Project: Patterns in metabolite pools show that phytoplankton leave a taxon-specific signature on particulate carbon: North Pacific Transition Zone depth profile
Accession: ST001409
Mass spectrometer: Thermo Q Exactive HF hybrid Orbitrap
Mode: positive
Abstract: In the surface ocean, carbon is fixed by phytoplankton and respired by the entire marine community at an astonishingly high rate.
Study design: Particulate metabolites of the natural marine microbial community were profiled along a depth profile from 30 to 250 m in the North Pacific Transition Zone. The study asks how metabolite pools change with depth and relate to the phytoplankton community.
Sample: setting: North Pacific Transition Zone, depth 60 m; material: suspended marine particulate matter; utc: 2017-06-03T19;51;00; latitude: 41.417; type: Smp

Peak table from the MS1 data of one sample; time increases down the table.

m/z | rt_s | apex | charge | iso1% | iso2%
313.044 | 76 | 4.9e4 | - | - | -
353.352 | 76 | 3.9e4 | - | - | -
100.051 | 76 | 3.3e4 | - | - | -
373.093 | 77 | 1.7e5 | - | - | -
124.041 | 77 | 8.6e4 | - | - | -
446.168 | 77 | 6.3e4 | - | - | -
209.129 | 78 | 3.5e4 | - | - | -
241.004 | 78 | 3.5e4 | - | - | -
354.051 | 79 | 4.4e4 | - | - | -
63.058 | 79 | 4.3e4 | - | - | -
445.666 | 79 | 3.4e4 | - | - | -
166.117 | 79 | 3.4e4 | - | - | -
121.072 | 79 | 3.3e4 | - | - | -
124.041 | 80 | 9.7e4 | - | - | -
458.883 | 80 | 5.0e4 | - | - | -
132.965 | 80 | 4.5e4 | - | - | -
194.104 | 81 | 3.5e4 | - | - | -
539.712 | 81 | 3.5e4 | - | - | -
276.093 | 81 | 3.3e4 | - | - | -
284.295 | 81 | 3.2e4 | - | - | -
178.986 | 81 | 3.2e4 | - | - | -
177.077 | 82 | 4.0e4 | - | - | -
432.238 | 82 | 3.7e4 | - | - | -
434.669 | 82 | 3.5e4 | - | - | -
311.020 | 83 | 3.9e4 | - | - | -
244.263 | 85 | 3.8e4 | - | - | -
328.202 | 85 | 3.1e4 | - | - | -
259.255 | 86 | 3.9e4 | - | - | -
446.865 | 86 | 3.8e4 | - | - | -
180.044 | 86 | 3.7e4 | - | - | -
184.108 | 86 | 3.2e4 | - | - | -
295.117 | 87 | 4.5e4 | - | - | -
143.067 | 87 | 3.4e4 | - | - | -
211.300 | 89 | 3.3e4 | - | - | -
277.199 | 89 | 4.9e4 | - | - | -
166.109 | 89 | 3.5e4 | - | - | -
213.094 | 90 | 1.2e5 | - | - | -
313.996 | 90 | 5.8e4 | - | - | -
234.912 | 90 | 4.2e4 | - | - | -
90.055 | 90 | 3.8e4 | - | - | -
628.195 | 91 | 1.1e5 | 1 | 56 | -
702.214 | 91 | 8.4e4 | - | - | -
776.233 | 91 | 5.1e4 | - | - | -
126.055 | 91 | 3.3e4 | - | - | -
554.176 | 92 | 1.2e5 | - | - | -
480.157 | 92 | 1.0e5 | - | - | -
555.177 | 92 | 8.3e4 | - | - | -
169.086 | 92 | 7.1e4 | - | - | -
295.190 | 92 | 6.0e4 | - | - | -
371.101 | 92 | 5.9e4 | - | - | -
302.139 | 92 | 5.7e4 | - | - | -
243.160 | 92 | 3.1e4 | - | - | -
277.180 | 93 | 8.3e4 | - | - | -
269.211 | 93 | 8.3e4 | - | - | -
389.112 | 93 | 7.9e4 | - | - | -
223.063 | 93 | 6.5e4 | - | - | -
251.200 | 93 | 5.2e4 | - | - | -
297.082 | 93 | 4.6e4 | - | - | -
238.914 | 93 | 3.7e4 | - | - | -
333.206 | 94 | 2.4e5 | 1 | 24 | -
315.195 | 94 | 1.9e5 | 1 | 23 | -
357.280 | 94 | 1.4e5 | - | - | -
394.259 | 94 | 9.7e4 | - | - | -
322.243 | 94 | 6.7e4 | - | - | -
399.290 | 94 | 6.7e4 | - | - | -
415.285 | 94 | 6.5e4 | - | - | -
352.248 | 94 | 5.8e4 | - | - | -
330.264 | 94 | 5.3e4 | - | - | -
354.233 | 94 | 5.1e4 | - | - | -
392.243 | 95 | 6.3e4 | - | - | -
366.227 | 95 | 4.7e4 | - | - | -
321.242 | 96 | 1.7e5 | - | - | -
320.227 | 96 | 6.8e4 | - | - | -
161.096 | 96 | 5.5e4 | - | - | -
317.211 | 97 | 2.5e5 | 1 | 26 | -
263.164 | 97 | 9.2e4 | - | - | -
396.275 | 97 | 8.7e4 | 1 | 31 | -
432.238 | 97 | 7.9e4 | - | - | -
389.269 | 97 | 7.8e4 | - | - | -
205.122 | 97 | 6.2e4 | - | - | -
410.254 | 97 | 4.6e4 | - | - | -
249.148 | 97 | 4.5e4 | - | - | -
117.070 | 97 | 4.4e4 | - | - | -
433.296 | 97 | 4.3e4 | - | - | -
131.086 | 97 | 3.6e4 | - | - | -
113.084 | 97 | 3.2e4 | - | - | -
417.301 | 98 | 9.8e4 | - | - | -
304.175 | 98 | 7.3e4 | - | - | -
415.211 | 98 | 6.6e4 | - | - | -
219.138 | 98 | 6.2e4 | - | - | -
347.185 | 98 | 6.0e4 | - | - | -
400.973 | 98 | 4.3e4 | - | - | -
275.143 | 98 | 3.7e4 | - | - | -
149.023 | 99 | 2.0e5 | - | - | -
316.212 | 99 | 8.0e4 | - | - | -
265.104 | 99 | 8.0e4 | - | - | -
368.243 | 99 | 7.7e4 | - | - | -
404.206 | 99 | 7.4e4 | - | - | -
223.096 | 99 | 7.3e4 | - | - | -
304.232 | 99 | 6.5e4 | - | - | -
279.159 | 99 | 6.5e4 | - | - | -
272.186 | 99 | 6.2e4 | - | - | -
337.237 | 99 | 6.1e4 | - | - | -
177.055 | 99 | 5.3e4 | - | - | -
426.248 | 99 | 3.9e4 | - | - | -
135.081 | 99 | 3.6e4 | - | - | -
226.108 | 99 | 3.2e4 | - | - | -
288.290 | 100 | 1.9e5 | - | - | -
401.306 | 100 | 1.6e5 | - | - | -
338.237 | 100 | 8.6e4 | - | - | -
255.159 | 100 | 8.1e4 | - | - | -
373.275 | 100 | 7.2e4 | - | - | -
412.269 | 100 | 5.9e4 | - | - | -
105.045 | 100 | 4.5e4 | - | - | -
445.332 | 100 | 4.1e4 | - | - | -
261.160 | 100 | 3.8e4 | - | - | -
109.065 | 100 | 3.2e4 | - | - | -
239.128 | 101 | 7.6e4 | - | - | -
435.312 | 101 | 7.3e4 | - | - | -
183.078 | 101 | 3.6e4 | - | - | -
434.669 | 101 | 3.3e4 | - | - | -
163.075 | 102 | 1.3e5 | - | - | -
158.154 | 102 | 1.2e5 | - | - | -
228.196 | 102 | 1.0e5 | - | - | -
192.138 | 102 | 8.1e4 | - | - | -
251.128 | 102 | 8.0e4 | - | - | -
268.154 | 102 | 7.7e4 | - | - | -
265.143 | 102 | 6.4e4 | - | - | -
172.170 | 102 | 5.2e4 | - | - | -
349.201 | 102 | 4.8e4 | - | - | -
289.293 | 102 | 4.7e4 | - | - | -
131.162 | 102 | 3.9e4 | - | - | -
111.044 | 103 | 4.2e4 | - | - | -
163.112 | 103 | 3.2e4 | - | - | -
234.134 | 104 | 2.5e5 | - | - | -
256.175 | 104 | 2.0e5 | - | - | -
113.060 | 104 | 1.4e5 | - | - | -
173.081 | 104 | 1.3e5 | - | - | -
356.227 | 104 | 1.1e5 | - | - | -
311.222 | 104 | 8.0e4 | - | - | -
236.149 | 104 | 5.0e4 | - | - | -
190.050 | 104 | 4.7e4 | - | - | -
219.124 | 104 | 4.3e4 | - | - | -
107.049 | 104 | 4.3e4 | - | - | -
71.061 | 104 | 3.4e4 | - | - | -
149.060 | 105 | 2.2e5 | - | - | -
102.067 | 105 | 1.8e5 | - | - | -
73.077 | 105 | 1.8e5 | - | - | -
103.087 | 105 | 1.5e5 | - | - | -
272.169 | 105 | 1.4e5 | - | - | -
87.056 | 105 | 1.3e5 | - | - | -
251.185 | 105 | 1.1e5 | - | - | -
163.133 | 105 | 1.0e5 | - | - | -
211.097 | 105 | 9.9e4 | - | - | -
105.034 | 105 | 8.6e4 | - | - | -
550.709 | 105 | 5.8e4 | - | - | -
180.159 | 105 | 4.1e4 | - | - | -
539.712 | 105 | 4.0e4 | - | - | -
89.035 | 105 | 4.0e4 | - | - | -
323.175 | 105 | 4.0e4 | - | - | -
191.107 | 105 | 3.8e4 | - | - | -
203.129 | 105 | 3.8e4 | - | - | -
297.181 | 105 | 3.8e4 | - | - | -
111.081 | 105 | 3.6e4 | - | - | -
200.164 | 105 | 3.4e4 | - | - | -
115.050 | 105 | 3.4e4 | - | - | -
170.129 | 105 | 3.2e4 | - | - | -
419.316 | 106 | 8.6e4 | - | - | -
148.106 | 106 | 4.5e4 | - | - | -
245.159 | 106 | 3.8e4 | - | - | -
246.170 | 106 | 3.6e4 | - | - | -
95.050 | 106 | 3.5e4 | - | - | -
167.101 | 106 | 3.2e4 | - | - | -
375.290 | 107 | 2.6e5 | 1 | 24 | -
220.133 | 107 | 6.5e4 | - | - | -
244.154 | 107 | 3.8e4 | - | - | -
211.133 | 108 | 3.9e4 | - | - | -
193.002 | 108 | 3.9e4 | - | - | -
165.139 | 108 | 3.4e4 | - | - | -
197.117 | 109 | 6.1e4 | - | - | -
274.274 | 109 | 4.5e4 | - | - | -
286.165 | 109 | 3.4e4 | - | - | -
229.144 | 109 | 3.4e4 | - | - | -
314.160 | 109 | 3.2e4 | - | - | -
171.149 | 110 | 2.5e5 | - | - | -
149.117 | 110 | 7.8e4 | - | - | -
247.133 | 110 | 6.0e4 | - | - | -
73.065 | 110 | 5.4e4 | - | - | -
218.139 | 110 | 4.3e4 | - | - | -
202.108 | 110 | 4.3e4 | - | - | -
279.170 | 110 | 4.2e4 | - | - | -
218.129 | 110 | 4.1e4 | - | - | -
209.129 | 110 | 3.2e4 | - | - | -
162.091 | 110 | 4.7e4 | - | - | -
172.133 | 112 | 2.0e5 | - | - | -
476.307 | 112 | 9.4e4 | - | - | -
283.282 | 112 | 6.7e4 | - | - | -
344.207 | 112 | 5.9e4 | - | - | -
223.133 | 112 | 5.8e4 | - | - | -
137.096 | 112 | 5.1e4 | - | - | -
311.020 | 112 | 4.2e4 | - | - | -
186.149 | 112 | 3.9e4 | - | - | -
169.122 | 112 | 3.7e4 | - | - | -
432.280 | 113 | 2.1e5 | - | - | -
193.144 | 113 | 1.3e5 | - | - | -
245.186 | 113 | 8.9e4 | - | - | -
210.170 | 113 | 6.0e4 | - | - | -
187.097 | 113 | 3.3e4 | - | - | -
131.162 | 113 | 3.2e4 | - | - | -
135.102 | 114 | 2.4e5 | - | - | -
213.094 | 114 | 1.3e5 | - | - | -
190.032 | 114 | 9.5e4 | - | - | -
283.165 | 114 | 8.8e4 | - | - | -
243.207 | 114 | 6.1e4 | - | - | -
657.255 | 114 | 5.3e4 | - | - | -
207.059 | 114 | 4.9e4 | - | - | -
336.326 | 114 | 4.2e4 | - | - | -
141.091 | 114 | 3.7e4 | - | - | -
121.101 | 114 | 3.4e4 | - | - | -
190.957 | 115 | 2.8e5 | - | - | -
279.890 | 115 | 1.6e5 | - | - | -
218.175 | 115 | 4.8e4 | - | - | -
277.890 | 116 | 1.0e5 | - | - | -
191.031 | 116 | 8.0e4 | - | - | -
262.144 | 116 | 6.8e4 | - | - | -
305.244 | 116 | 6.2e4 | - | - | -
281.888 | 116 | 5.4e4 | - | - | -
156.138 | 116 | 4.5e4 | - | - | -
158.096 | 116 | 3.6e4 | - | - | -
106.053 | 116 | 3.6e4 | - | - | -
327.201 | 117 | 1.2e5 | 1 | 25 | -
147.080 | 117 | 1.2e5 | - | - | -
124.041 | 117 | 9.5e4 | - | - | -
298.165 | 117 | 5.7e4 | - | - | -
294.170 | 117 | 3.7e4 | - | - | -
98.097 | 117 | 3.5e4 | - | - | -
313.996 | 118 | 5.2e4 | - | - | -
272.150 | 118 | 4.1e4 | - | - | -
147.977 | 118 | 3.8e4 | - | - | -
274.057 | 118 | 3.7e4 | - | - | -
147.055 | 118 | 3.6e4 | - | - | -
197.129 | 118 | 3.3e4 | - | - | -
400.973 | 118 | 3.2e4 | - | - | -
192.159 | 121 | 2.0e5 | - | - | -
462.291 | 121 | 1.1e5 | - | - | -
143.107 | 121 | 8.2e4 | - | - | -
196.133 | 121 | 5.4e4 | - | - | -
158.118 | 121 | 4.2e4 | - | - | -
229.191 | 121 | 3.4e4 | - | - | -
123.092 | 122 | 2.3e5 | - | - | -
313.044 | 122 | 4.9e4 | - | - | -
125.096 | 122 | 4.8e4 | - | - | -
265.155 | 122 | 3.4e4 | - | - | -
133.076 | 122 | 3.3e4 | - | - | -
302.196 | 123 | 1.8e5 | - | - | -
418.265 | 123 | 1.5e5 | - | - | -
402.137 | 123 | 7.3e4 | - | - | -
231.170 | 124 | 1.1e5 | - | - | -
134.063 | 124 | 1.0e5 | - | - | -
167.107 | 124 | 9.0e4 | - | - | -
185.117 | 124 | 5.0e4 | - | - | -
152.118 | 124 | 3.7e4 | - | - | -
251.985 | 124 | 3.7e4 | - | - | -
111.075 | 124 | 3.3e4 | - | - | -
180.102 | 124 | 1.1e5 | - | - | -
166.134 | 124 | 6.7e4 | - | - | -
299.161 | 124 | 3.7e4 | - | - | -
238.915 | 124 | 3.4e4 | - | - | -
230.175 | 125 | 8.2e4 | - | - | -
212.164 | 125 | 7.8e4 | - | - | -
173.092 | 125 | 6.1e4 | - | - | -
357.212 | 125 | 4.9e4 | - | - | -
242.284 | 125 | 4.3e4 | - | - | -
206.129 | 125 | 4.2e4 | - | - | -
192.138 | 125 | 3.6e4 | - | - | -
284.295 | 125 | 3.6e4 | - | - | -
234.134 | 125 | 3.5e4 | - | - | -
374.239 | 126 | 1.9e5 | - | - | -
453.343 | 127 | 8.4e4 | - | - | -
152.128 | 127 | 6.4e4 | - | - | -
117.102 | 127 | 4.9e4 | - | - | -
318.191 | 128 | 6.1e4 | - | - | -
354.051 | 128 | 4.2e4 | - | - | -
140.107 | 128 | 3.6e4 | - | - | -
322.847 | 129 | 2.6e5 | - | - | -
326.844 | 129 | 1.5e5 | - | - | -
101.079 | 129 | 3.7e4 | - | - | -
353.352 | 129 | 3.3e4 | - | - | -
124.044 | 129 | 3.2e4 | - | - | -
456.884 | 130 | 6.0e4 | - | - | -
127.033 | 130 | 5.0e4 | - | - | -
331.202 | 130 | 3.9e4 | - | - | -
301.176 | 130 | 3.8e4 | - | - | -
330.212 | 131 | 1.6e5 | - | - | -
313.186 | 131 | 1.2e5 | - | - | -
177.113 | 131 | 8.2e4 | - | - | -
133.086 | 131 | 7.5e4 | - | - | -
154.043 | 131 | 6.6e4 | - | - | -
297.160 | 131 | 6.2e4 | - | - | -
161.082 | 131 | 4.1e4 | - | - | -
229.118 | 131 | 3.9e4 | - | - | -
158.081 | 131 | 3.7e4 | - | - | -
177.055 | 131 | 3.2e4 | - | - | -
174.103 | 132 | 4.0e4 | - | - | -
155.107 | 133 | 1.4e5 | - | - | -
127.075 | 133 | 1.1e5 | - | - | -
244.263 | 133 | 6.5e4 | - | - | -
243.134 | 133 | 3.4e4 | - | - | -
223.094 | 134 | 1.9e5 | - | - | -
117.070 | 134 | 1.8e5 | - | - | -
129.070 | 134 | 1.5e5 | - | - | -
121.065 | 134 | 1.5e5 | - | - | -
246.170 | 134 | 1.3e5 | - | - | -
222.052 | 134 | 1.2e5 | - | - | -
109.102 | 134 | 1.1e5 | - | - | -
166.102 | 134 | 1.1e5 | - | - | -
309.144 | 134 | 7.4e4 | - | - | -
172.097 | 134 | 6.6e4 | - | - | -
339.920 | 134 | 5.1e4 | - | - | -
222.149 | 134 | 5.1e4 | - | - | -
198.053 | 135 | 1.6e5 | - | - | -
446.865 | 135 | 4.7e4 | - | - | -
240.171 | 135 | 4.2e4 | - | - | -
244.133 | 135 | 3.7e4 | - | - | -
126.091 | 135 | 1.3e5 | - | - | -
269.159 | 136 | 1.7e5 | - | - | -
164.082 | 136 | 9.6e4 | - | - | -
198.149 | 136 | 8.7e4 | - | - | -
190.097 | 136 | 7.7e4 | - | - | -
148.084 | 136 | 6.4e4 | - | - | -
220.097 | 136 | 5.1e4 | - | - | -
141.091 | 136 | 3.9e4 | - | - | -
264.108 | 136 | 3.7e4 | - | - | -
264.159 | 137 | 1.2e5 | - | - | -
286.186 | 137 | 9.7e4 | - | - | -
217.155 | 137 | 7.8e4 | - | - | -
362.217 | 137 | 7.5e4 | - | - | -
204.088 | 137 | 4.8e4 | - | - | -
108.056 | 137 | 4.2e4 | - | - | -
332.186 | 137 | 4.1e4 | - | - | -
202.108 | 137 | 3.7e4 | - | - | -
300.192 | 138 | 2.5e5 | - | - | -
105.070 | 138 | 2.2e5 | - | - | -
239.175 | 138 | 1.9e5 | - | - | -
95.086 | 138 | 1.7e5 | - | - | -
170.118 | 138 | 1.6e5 | - | - | -
316.285 | 138 | 1.2e5 | - | - | -
138.103 | 138 | 1.1e5 | - | - | -
93.070 | 138 | 9.8e4 | - | - | -
120.081 | 138 | 9.3e4 | - | - | -
231.124 | 138 | 8.9e4 | - | - | -
169.097 | 138 | 8.5e4 | - | - | -
295.165 | 138 | 8.2e4 | - | - | -
180.113 | 138 | 8.0e4 | - | - | -
229.155 | 138 | 7.9e4 | - | - | -
245.139 | 138 | 7.5e4 | - | - | -
82.066 | 138 | 7.3e4 | - | - | -
256.165 | 138 | 7.2e4 | - | - | -
300.181 | 138 | 7.1e4 | - | - | -
136.062 | 138 | 7.0e4 | - | - | -
152.107 | 138 | 6.9e4 | - | - | -
254.139 | 138 | 6.9e4 | - | - | -
205.109 | 138 | 6.6e4 | - | - | -
97.065 | 138 | 6.3e4 | - | - | -
138.099 | 138 | 6.3e4 | - | - | -
246.134 | 138 | 6.0e4 | - | - | -
187.097 | 138 | 5.9e4 | - | - | -
175.087 | 138 | 5.6e4 | - | - | -
92.058 | 138 | 5.5e4 | - | - | -
242.139 | 138 | 5.2e4 | - | - | -
216.124 | 138 | 5.1e4 | - | - | -
163.087 | 138 | 5.0e4 | - | - | -
107.086 | 138 | 4.9e4 | - | - | -
208.108 | 138 | 4.5e4 | - | - | -
245.150 | 138 | 4.5e4 | - | - | -
268.154 | 138 | 4.4e4 | - | - | -
115.050 | 138 | 4.3e4 | - | - | -
288.144 | 138 | 4.2e4 | - | - | -
126.055 | 138 | 4.1e4 | - | - | -
150.091 | 138 | 4.0e4 | - | - | -
95.050 | 138 | 4.0e4 | - | - | -
204.113 | 138 | 3.8e4 | - | - | -
201.112 | 139 | 2.8e5 | - | - | -
167.093 | 139 | 2.6e5 | - | - | -
110.060 | 139 | 2.3e5 | - | - | -
152.082 | 139 | 2.3e5 | - | - | -
139.087 | 139 | 2.2e5 | - | - | -
340.175 | 139 | 2.0e5 | - | - | -
211.144 | 139 | 1.8e5 | - | - | -
89.060 | 139 | 1.7e5 | - | - | -
280.154 | 139 | 1.6e5 | - | - | -
169.086 | 139 | 1.5e5 | - | - | -
142.086 | 139 | 1.4e5 | - | - | -
148.087 | 139 | 1.4e5 | - | - | -
348.155 | 139 | 1.3e5 | - | - | -
286.128 | 139 | 1.2e5 | - | - | -
196.144 | 139 | 1.2e5 | - | - | -
203.139 | 139 | 1.1e5 | - | - | -
204.124 | 139 | 1.1e5 | - | - | -
154.097 | 139 | 1.1e5 | - | - | -
